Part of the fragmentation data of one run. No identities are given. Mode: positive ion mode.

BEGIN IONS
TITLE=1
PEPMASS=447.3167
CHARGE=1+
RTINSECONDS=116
105.1253 69
131.0170 22
135.0262 38
209.0400 57
223.0873 28
244.0444 52
295.1730 58
307.1449 77
318.9468 46
335.1409 100
336.1419 53
373.7324 69
395.1334 61
405.1280 34
431.1196 36
432.0910 40
432.1900 31
END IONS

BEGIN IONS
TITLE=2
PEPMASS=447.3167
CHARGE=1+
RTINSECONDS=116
69.0256 79
85.0162 40
107.0372 44
122.0061 36
134.0421 29
137.0136 44
151.0639 86
153.0071 32
154.0524 82
168.0024 53
207.0517 90
209.0825 41
222.0707 67
225.0649 100
233.0109 31
235.0818 59
297.0756 37
307.1537 98
308.1533 55
335.1306 37
337.1545 37
343.0440 40
344.0287 52
351.0329 61
351.0863 78
368.0153 49
429.2548 37
430.2763 38
END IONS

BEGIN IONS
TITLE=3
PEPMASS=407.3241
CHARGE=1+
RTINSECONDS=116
69.0288 47
72.0361 100
114.0408 98
120.0284 26
131.0674 76
151.0547 28
157.0696 40
158.0490 66
160.0352 55
161.0633 49
173.9965 30
177.0650 36
277.0474 28
281.0670 34
294.1369 29
305.0388 34
310.2137 48
320.2008 56
346.1017 26
348.1607 34
348.2347 29
349.2349 32
365.2795 26
378.0573 21
389.0814 36
389.2758 66
392.2926 27
393.2396 84
END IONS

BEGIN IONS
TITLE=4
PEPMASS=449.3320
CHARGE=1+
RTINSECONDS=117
70.0209 8
81.0226 10
83.0220 8
85.0189 10
88.0297 6
148.9887 5
192.0054 7
193.0750 5
194.0662 9
207.0524 5
208.0539 7
209.0668 6
236.0343 7
257.9939 10
278.1477 6
295.0564 4
304.1915 5
319.1852 6
337.1558 100
337.2482 5
338.1550 11
338.1716 16
339.3596 4
349.0224 4
363.2224 6
390.2122 5
431.2786 5
433.2962 6
END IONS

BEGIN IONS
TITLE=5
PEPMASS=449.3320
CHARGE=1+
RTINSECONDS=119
59.0534 43
71.0762 73
99.0747 9
105.0553 26
137.0792 8
162.1185 18
224.0248 46
249.1366 25
249.1568 12
291.1836 11
302.1978 100
318.2354 19
321.1358 20
322.1278 4
333.1569 35
337.1975 97
338.2040 12
431.3155 69
END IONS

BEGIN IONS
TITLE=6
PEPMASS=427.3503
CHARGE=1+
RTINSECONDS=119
72.0328 7
72.0718 18
112.0643 3
114.0824 12
131.1075 39
132.1130 2
133.0570 4
155.0575 3
240.7557 4
242.1710 4
246.0482 3
277.1611 7
285.1147 2
285.2025 18
308.2482 3
332.2821 4
350.3040 4
367.3190 9
368.3178 3
385.3244 6
391.3185 37
392.3186 4
409.1520 3
409.3318 100
409.4109 2
410.3360 24
411.3401 11
424.8553 3
END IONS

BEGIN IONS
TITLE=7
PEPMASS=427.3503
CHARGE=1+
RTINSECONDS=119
55.0116 2
55.0462 13
58.0272 2
67.0468 4
69.0608 11
72.0347 23
72.0726 26
79.0438 8
85.0521 3
93.0563 2
95.0746 9
105.0617 2
107.0801 1
109.0885 4
111.0829 3
114.0818 100
115.0846 6
117.0567 3
127.0960 4
131.1092 29
132.0261 3
139.1072 2
149.0812 2
203.0914 2
245.1398 5
261.2090 3
332.2926 1
350.2924 4
END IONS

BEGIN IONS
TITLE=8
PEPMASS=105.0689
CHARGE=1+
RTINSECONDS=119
51.0158 6
55.0117 9
66.0266 2
77.0301 100
79.0446 38
79.9316 6
80.0505 18
91.0450 13
93.0562 9
103.0468 47
END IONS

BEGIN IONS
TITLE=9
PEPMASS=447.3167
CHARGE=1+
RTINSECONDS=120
56.0457 1
72.0505 2
91.0496 1
102.0498 1
144.0654 1
147.1194 2
173.0543 1
205.0887 1
206.0968 1
214.0865 1
250.0558 1
252.0793 1
256.2136 1
304.1488 1
307.1964 2
323.1919 1
355.1644 1
383.2657 1
387.3055 1
406.0678 2
429.2365 1
433.2113 2
447.3176 100
END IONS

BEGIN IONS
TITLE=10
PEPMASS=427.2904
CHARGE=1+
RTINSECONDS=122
73.0436 1
86.0934 1
131.1180 1
151.1510 1
162.1240 1
189.0691 1
264.1288 1
265.1525 1
356.1413 1
410.2791 1
427.2932 100
END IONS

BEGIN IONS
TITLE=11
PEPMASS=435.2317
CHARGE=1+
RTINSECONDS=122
71.0469 3
74.0093 2
125.0954 3
131.0843 1
145.1338 1
167.0813 2
173.8789 2
189.0134 1
199.0314 2
219.1678 2
225.1198 2
232.1115 3
275.0713 4
281.1823 4
293.2060 2
303.1169 2
321.2381 2
322.0130 1
323.1054 2
337.0898 2
338.2126 2
343.1617 2
392.0738 1
394.1172 3
418.0351 2
418.0862 3
418.1268 2
435.2335 100
END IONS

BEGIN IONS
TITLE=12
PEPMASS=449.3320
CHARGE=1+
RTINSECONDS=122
74.0583 2
81.0686 5
95.0839 3
109.1000 4
119.0851 1
120.0644 100
121.0663 6
121.1009 3
127.0741 1
133.1013 2
135.1157 2
147.1139 2
149.1298 10
150.1367 1
161.1286 1
163.1463 4
167.1047 3
181.1192 2
191.1755 2
195.1368 2
217.1935 3
221.1544 1
331.2613 9
332.2651 1
449.3333 9
END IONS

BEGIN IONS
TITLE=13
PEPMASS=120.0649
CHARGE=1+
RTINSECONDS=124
50.9832 24
53.0013 22
55.0171 32
56.0082 100
62.8980 2
65.9989 25
66.9860 33
76.9960 48
78.0037 21
91.0039 14
104.9977 36
END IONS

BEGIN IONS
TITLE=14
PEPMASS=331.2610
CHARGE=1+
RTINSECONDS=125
73.9250 62
80.9845 61
81.0242 47
85.0170 66
93.0208 34
96.0404 87
109.0509 64
119.0321 76
123.0290 69
124.0707 83
127.0220 72
135.0680 69
147.0609 53
149.0799 85
162.0775 32
163.0961 35
176.0920 66
189.1085 45
191.1254 47
200.0769 61
223.0085 44
255.1134 37
267.1961 30
313.2071 43
314.0760 47
314.1444 47
315.9586 42
317.0758 100
END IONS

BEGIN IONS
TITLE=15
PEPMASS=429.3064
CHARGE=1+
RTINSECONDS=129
429.2627 100
END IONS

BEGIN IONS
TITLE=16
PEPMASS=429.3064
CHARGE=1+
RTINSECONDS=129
56.0082 35
67.0123 58
108.9992 25
122.0094 40
123.0100 89
151.0332 51
189.1046 21
196.0358 7
199.0556 13
207.0584 78
246.0398 27
265.0929 100
288.1341 24
326.9073 11
345.0082 7
396.0425 22
413.2673 49
END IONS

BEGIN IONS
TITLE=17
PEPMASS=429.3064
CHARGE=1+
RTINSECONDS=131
279.1788 100
411.1371 48
END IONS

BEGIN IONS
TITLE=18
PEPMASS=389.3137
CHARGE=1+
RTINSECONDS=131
112.0258 18
114.0424 25
131.0652 100
132.0680 14
138.0363 10
161.0769 8
164.1038 7
175.0931 6
181.0853 7
197.0760 14
211.0844 6
212.0829 5
225.1001 7
259.1500 58
260.1557 6
330.2219 13
332.2309 6
348.2671 6
363.1668 6
371.2574 6
END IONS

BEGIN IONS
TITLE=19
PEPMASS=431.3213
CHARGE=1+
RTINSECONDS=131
67.0136 80
73.0007 100
95.0396 27
125.0077 84
145.0181 35
147.0644 49
170.0042 15
194.9964 7
208.0593 51
248.0063 43
257.0070 19
268.0503 35
270.2241 41
326.9136 46
END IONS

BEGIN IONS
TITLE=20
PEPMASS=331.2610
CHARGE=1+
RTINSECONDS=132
83.0457 25
93.0190 27
95.0372 93
101.0099 57
104.0106 34
105.0215 23
107.0388 25
109.0150 23
115.0238 43
121.0513 100
123.0668 89
135.0656 54
147.0677 32
149.0775 67
157.0410 22
159.0576 31
161.0791 89
163.1000 35
168.0521 25
175.0940 29
187.0955 36
191.0859 25
191.1234 58
193.0713 25
217.1083 22
217.1451 24
231.1509 22
249.1324 36
END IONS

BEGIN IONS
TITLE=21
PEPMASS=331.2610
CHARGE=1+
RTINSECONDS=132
50.9823 24
55.0153 98
56.9930 24
67.0103 71
69.0252 49
78.0049 18
79.0058 42
81.0254 91
83.0382 31
91.0051 27
93.0209 100
94.0247 15
95.0364 79
97.0223 20
97.0497 20
105.0201 28
107.0354 22
109.0138 32
109.0509 42
110.0525 57
119.0345 57
135.0642 34
145.0512 28
147.0613 29
149.0734 20
159.0613 18
173.0788 27
214.2344 17
END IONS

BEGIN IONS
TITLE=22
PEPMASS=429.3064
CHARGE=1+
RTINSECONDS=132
95.0338 76
154.0305 26
258.9502 49
342.9668 100
375.1353 66
387.7710 71
414.9814 98
416.9703 32
END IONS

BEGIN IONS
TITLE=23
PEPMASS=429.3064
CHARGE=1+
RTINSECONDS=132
74.0036 32
91.0073 61
119.0330 33
175.0503 30
177.0004 76
224.0071 18
257.1456 57
324.1616 16
387.0151 19
412.2243 23
413.1152 100
414.9744 17
END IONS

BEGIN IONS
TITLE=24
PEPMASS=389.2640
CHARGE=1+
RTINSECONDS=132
91.0039 12
112.0206 10
114.0412 14
131.0668 100
159.0626 12
175.1007 7
186.0768 14
190.1693 5
213.1172 7
216.9814 10
259.1497 12
307.1691 12
311.2131 10
327.8026 7
330.2166 6
330.2409 4
332.9438 5
371.1066 3
372.2020 10
373.2864 6
END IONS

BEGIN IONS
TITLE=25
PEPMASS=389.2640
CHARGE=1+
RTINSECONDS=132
72.0336 3
95.0366 12
105.0177 7
112.0277 3
114.0415 30
115.0455 13
131.0661 100
147.0260 4
147.0688 5
150.0314 7
163.0609 4
175.0998 8
185.0641 3
187.0893 4
202.1065 4
214.9754 4
217.1344 4
255.9994 6
257.0017 7
260.1501 6
261.1611 7
270.0239 3
277.1330 4
332.2381 8
333.0960 8
346.2208 5
347.7500 4
371.2133 8
END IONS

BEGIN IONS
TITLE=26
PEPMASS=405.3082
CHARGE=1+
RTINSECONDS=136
59.0171 17
71.9985 10
72.0357 20
95.0029 7
105.0187 7
114.0411 100
115.0438 14
121.0458 8
123.0650 7
129.0305 8
131.0680 29
149.0766 23
152.1017 7
161.0760 7
187.0618 9
188.0576 10
191.0918 11
229.1392 8
233.1298 7
241.0988 20
257.1340 6
267.1515 9
275.1476 18
346.2214 13
347.2232 15
349.2366 6
367.0458 6
387.2582 12
END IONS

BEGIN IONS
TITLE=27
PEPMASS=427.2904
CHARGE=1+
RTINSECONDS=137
144.0700 1
149.0394 1
192.1035 1
203.1387 1
255.1189 1
280.1256 1
341.0151 1
371.1389 1
410.1434 1
427.2932 100
END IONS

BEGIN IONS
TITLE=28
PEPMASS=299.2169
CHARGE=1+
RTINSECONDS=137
99.0782 4
116.0498 6
123.1143 5
169.0444 3
226.2240 4
268.2628 5
283.0449 5
299.2184 100
END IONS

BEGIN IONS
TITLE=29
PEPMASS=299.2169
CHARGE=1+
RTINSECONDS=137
58.0626 13
69.0710 7
83.0875 15
123.1131 3
131.0886 8
149.9733 7
159.1082 12
204.0258 14
204.1420 8
226.2159 10
232.1331 20
238.2105 7
283.0432 5
299.2181 100
END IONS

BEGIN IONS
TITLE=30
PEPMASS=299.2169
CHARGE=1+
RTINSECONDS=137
61.0104 5
69.0716 27
75.0220 25
101.0448 40
108.0685 47
146.0946 100
147.1161 38
151.0593 23
153.0636 26
159.1123 87
165.0669 15
174.0974 44
188.1590 27
197.0895 29
212.2010 20
213.0794 33
259.0830 25
END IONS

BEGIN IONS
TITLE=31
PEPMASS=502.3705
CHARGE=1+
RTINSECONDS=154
133.0765 12
147.0802 5
165.0791 4
177.1020 12
190.1300 2
265.1493 2
291.2200 18
359.1984 37
360.2071 2
370.1848 4
380.3056 2
485.3376 64
485.4282 2
485.8295 1
486.3434 26
502.3633 100
END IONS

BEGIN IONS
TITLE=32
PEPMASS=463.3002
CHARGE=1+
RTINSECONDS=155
57.0616 31
71.0790 62
81.0589 26
85.0896 14
86.0476 60
89.0552 15
95.0733 26
97.0913 32
109.0951 40
111.0357 15
120.0290 44
123.1090 41
132.0529 100
133.0714 20
135.1010 40
149.1208 18
167.0824 22
179.0867 16
199.0964 22
227.1806 48
235.1930 26
237.1440 17
283.1674 21
377.2090 26
406.9729 23
447.3161 12
448.2103 24
460.7850 12
END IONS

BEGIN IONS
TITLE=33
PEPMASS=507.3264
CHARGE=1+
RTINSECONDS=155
57.0205 4
57.0590 2
71.0731 2
85.0907 9
89.0457 9
97.0858 2
114.0418 4
117.0816 9
133.0719 4
171.0463 3
177.1057 6
178.0352 100
179.0378 7
199.1389 2
239.1338 4
271.1352 3
277.1986 3
283.1588 4
287.1874 5
311.1254 6
346.1155 2
353.2276 7
372.1818 4
402.9629 2
424.1982 2
465.3686 3
471.2798 2
507.3197 89
END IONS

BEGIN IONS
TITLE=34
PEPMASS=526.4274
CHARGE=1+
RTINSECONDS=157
57.0615 10
71.0809 7
73.0588 4
85.0896 8
89.0480 10
109.0888 2
113.1172 6
119.0730 3
133.0754 10
177.1019 7
184.2042 3
221.1259 4
243.2197 4
287.2432 2
315.2764 5
316.2711 2
327.1931 10
328.2038 3
329.1977 3
442.1799 5
498.2361 2
509.2505 2
509.3354 3
509.3938 40
510.2337 2
510.4004 11
511.3994 5
526.4215 100
END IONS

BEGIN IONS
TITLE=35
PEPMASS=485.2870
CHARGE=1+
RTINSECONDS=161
122.0921 3
123.0779 4
133.1009 100
134.1035 12
139.0783 2
147.0781 2
147.1116 6
154.0543 3
171.1034 3
190.1110 2
197.0215 4
243.1781 2
281.1295 3
281.2025 1
291.1410 5
298.1799 1
300.1895 1
369.2278 3
441.3212 3
445.8212 1
452.2622 1
482.9969 2
485.2870 20
END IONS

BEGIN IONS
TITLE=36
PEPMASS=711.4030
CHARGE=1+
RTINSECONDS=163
154.0787 5
271.2043 1
422.3007 2
536.2700 2
610.1526 4
622.4081 2
656.1626 2
697.3083 1
711.4048 100
END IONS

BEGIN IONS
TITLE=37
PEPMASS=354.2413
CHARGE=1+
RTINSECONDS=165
73.0475 2
118.8725 3
134.0641 2
177.1248 1
272.0979 2
290.2475 9
291.2533 1
354.2458 100
END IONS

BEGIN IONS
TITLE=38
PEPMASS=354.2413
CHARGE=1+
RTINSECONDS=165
73.0489 30
74.0492 7
75.0415 4
75.0565 6
109.0497 9
117.0317 3
136.0693 4
137.0775 2
178.1260 6
206.1469 4
231.1199 5
236.2031 3
263.2074 4
266.9915 8
276.2229 3
290.2441 33
291.2416 3
315.1558 1
324.9901 4
354.2415 100
END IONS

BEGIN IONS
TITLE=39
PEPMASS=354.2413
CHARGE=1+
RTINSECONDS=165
57.0685 27
73.0460 100
74.0447 21
81.0670 6
83.0835 18
100.0705 15
123.0635 16
174.9552 26
190.0236 4
230.1369 14
250.9670 8
END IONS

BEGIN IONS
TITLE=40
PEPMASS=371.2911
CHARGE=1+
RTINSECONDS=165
73.0489 48
85.0618 35
95.0881 37
101.0581 60
109.1030 37
121.0984 31
123.0829 24
133.0992 24
137.1337 22
149.0421 42
149.1311 36
163.1468 31
166.1178 32
193.1208 24
201.1551 26
206.1599 20
215.1765 37
228.1858 43
229.1947 23
231.1819 23
243.2029 20
257.2225 31
266.9973 64
275.2016 22
283.2592 49
284.2691 36
289.2276 26
371.2857 100
END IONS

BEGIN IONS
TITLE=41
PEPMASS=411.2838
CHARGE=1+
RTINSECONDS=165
73.0472 5
101.0237 6
119.0836 6
133.0640 4
149.0436 2
155.0853 4
197.1105 3
247.0855 3
249.1850 5
266.9913 3
267.1967 6
277.1767 5
293.2158 1
302.2126 3
319.2223 3
334.1584 6
348.2859 3
353.1750 1
353.3176 3
393.3081 7
395.2997 3
396.2397 4
396.4417 1
397.2209 5
409.1478 1
411.2863 100
END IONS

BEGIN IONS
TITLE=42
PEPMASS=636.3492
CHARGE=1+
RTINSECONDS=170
151.0906 32
237.2280 12
274.0679 100
288.0862 13
306.0901 16
307.0958 7
331.1181 38
332.2643 43
524.1841 15
539.2767 5
558.2640 9
574.2548 12
575.3188 9
580.0477 27
581.2217 11
581.2725 11
593.6002 3
604.3139 11
604.3475 11
604.7376 6
605.3203 18
606.0146 4
606.3121 10
606.3502 13
636.3472 47
END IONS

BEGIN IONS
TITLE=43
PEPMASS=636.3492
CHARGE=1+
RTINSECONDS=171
74.0591 47
83.0834 12
89.0622 19
119.0833 28
149.1361 12
158.0656 16
159.1154 11
191.1789 13
217.1558 23
228.1631 13
233.0408 18
238.0397 15
242.2944 11
256.0529 13
274.0641 25
288.0800 29
306.0955 100
307.0945 24
308.1039 20
335.2148 30
389.1980 19
405.3165 16
531.3726 24
558.2626 10
564.2917 12
581.2448 17
605.3339 12
606.3126 12
END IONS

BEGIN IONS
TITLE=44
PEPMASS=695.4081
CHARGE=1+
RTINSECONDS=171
363.7668 7
459.8823 2
478.1683 4
587.1982 4
653.3412 5
663.2205 3
665.4129 2
695.4042 100
END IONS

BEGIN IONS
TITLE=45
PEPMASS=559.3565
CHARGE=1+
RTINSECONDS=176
86.0947 7
87.0954 1
149.1287 2
151.0687 3
256.0580 3
266.1052 4
279.2323 4
317.1627 2
320.2548 2
331.3033 3
371.2118 2
439.9865 1
450.3167 1
460.3660 2
528.3019 1
545.3020 3
556.3537 1
556.5989 1
557.4559 1
559.3629 100
END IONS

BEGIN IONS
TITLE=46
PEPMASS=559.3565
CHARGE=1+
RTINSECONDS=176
86.0941 84
88.1096 36
192.9762 15
199.1978 55
202.0828 35
231.2084 36
233.0610 63
238.0513 25
243.2399 23
267.1234 19
297.2861 21
310.3217 40
329.2026 47
332.2085 33
353.1765 19
371.2176 22
377.2744 41
404.2322 16
407.1653 100
426.2810 35
430.2567 26
449.4002 52
474.9951 75
491.7636 42
502.3615 18
518.1622 18
541.3439 26
545.4147 24
END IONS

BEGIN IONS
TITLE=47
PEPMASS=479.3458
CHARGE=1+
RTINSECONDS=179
87.0444 8
133.0865 7
219.2168 3
287.2528 3
370.3454 3
417.3733 1
463.3934 7
465.4090 3
477.7231 2
479.3484 100
END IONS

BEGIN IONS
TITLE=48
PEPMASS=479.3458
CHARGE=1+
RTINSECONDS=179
71.0886 16
73.0672 10
89.0589 9
138.0877 11
188.1657 8
195.1624 9
212.1231 6
215.0749 9
245.2111 8
351.2695 3
441.8008 3
463.3900 14
479.3506 100
END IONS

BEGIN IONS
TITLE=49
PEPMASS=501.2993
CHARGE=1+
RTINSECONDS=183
188.1698 1
215.1948 1
409.2629 2
458.8549 1
501.3043 100
END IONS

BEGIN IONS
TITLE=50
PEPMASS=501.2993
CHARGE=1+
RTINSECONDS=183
73.0466 2
175.1456 1
187.0720 1
351.7420 1
466.7335 2
501.3036 100
END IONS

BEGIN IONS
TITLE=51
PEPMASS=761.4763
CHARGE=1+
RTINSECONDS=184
761.4834 100
END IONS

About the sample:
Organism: Antarctic bacteria
Mass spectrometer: Agilent QTOF
Run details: medium: ISP2; treatment: untreated control
Dataset: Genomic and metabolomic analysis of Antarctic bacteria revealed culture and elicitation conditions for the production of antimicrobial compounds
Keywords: Metabolome, Antarctic, Bacteria
